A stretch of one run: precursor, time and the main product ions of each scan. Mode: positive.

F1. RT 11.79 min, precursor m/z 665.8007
Ion m/z, height
135.0046, 58
389.2515, 33
394.2430, 25
447.2927, 26
495.2703, 100
551.3245, 58
552.3370, 34
607.3929, 42
663.4611, 38

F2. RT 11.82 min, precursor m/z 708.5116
Ion m/z, height
135.0001, 7
176.0646, 4
203.0501, 5
439.2037, 16
440.2043, 5
495.2643, 48
496.2688, 23
551.3297, 89
552.3341, 30
553.3343, 6
607.3940, 100
608.3946, 48
609.3981, 8
663.3587, 4
663.4563, 90
664.4551, 42
665.4601, 6
705.4611, 6
705.7929, 6
706.4596, 5

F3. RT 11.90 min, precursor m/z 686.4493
Ion m/z, height
87.0459, 4
135.0060, 3
179.0280, 3
365.2188, 4
394.2455, 3
394.7378, 3
417.2455, 7
423.2571, 4
452.2896, 8
473.2713, 3
475.2883, 5
481.3221, 3
510.3281, 6
533.3290, 4
591.3708, 4
670.7761, 6
671.1184, 5
671.4458, 6
683.4491, 5
686.4492, 100

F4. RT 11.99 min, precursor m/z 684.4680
Ion m/z, height
135.0019, 100
186.1229, 62
380.2408, 57
447.2903, 58
481.3053, 89
510.8286, 54
533.3278, 66
615.4946, 88
616.5023, 62
671.1130, 100

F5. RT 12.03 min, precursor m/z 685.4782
Ion m/z, height
135.0015, 100
157.1242, 56
175.1324, 42
176.0643, 55
313.1928, 42
447.2963, 90
481.3080, 71
615.4923, 49
671.1209, 52
679.4591, 50
683.4296, 79

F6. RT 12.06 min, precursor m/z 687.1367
Ion m/z, height
135.0020, 4
176.0662, 9
389.2458, 3
409.2637, 6
438.2864, 4
467.3190, 3
496.3327, 6
621.4056, 4
679.4587, 4
685.4354, 27
687.1318, 100

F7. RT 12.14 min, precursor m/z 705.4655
Ion m/z, height
135.0005, 4
162.0517, 5
324.8957, 4
394.2508, 4
417.2399, 5
423.2589, 7
475.2809, 8
510.8239, 4
533.3342, 7
539.3499, 4
568.3657, 4
649.4071, 6
690.1317, 9
690.4680, 5
690.7935, 4
705.4648, 100

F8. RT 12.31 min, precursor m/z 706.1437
Ion m/z, height
135.0012, 8
496.3322, 8
706.1447, 100

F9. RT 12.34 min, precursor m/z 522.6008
Ion m/z, height
135.0022, 6
162.0488, 6
176.0374, 4
522.5986, 100

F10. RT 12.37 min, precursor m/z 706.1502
Ion m/z, height
176.0604, 5
467.3217, 7
496.3325, 5
706.1487, 100

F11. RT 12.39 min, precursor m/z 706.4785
Ion m/z, height
135.0032, 11
447.2854, 4
706.4827, 100

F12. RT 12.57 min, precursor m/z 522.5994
Ion m/z, height
135.0023, 11
522.5986, 100

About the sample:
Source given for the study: food metagenome
Mass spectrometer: maXis
Method: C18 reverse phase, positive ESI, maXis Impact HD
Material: food
Extract: ethanol-water
Project: GFOP - Food - Plate1-26;28
Repository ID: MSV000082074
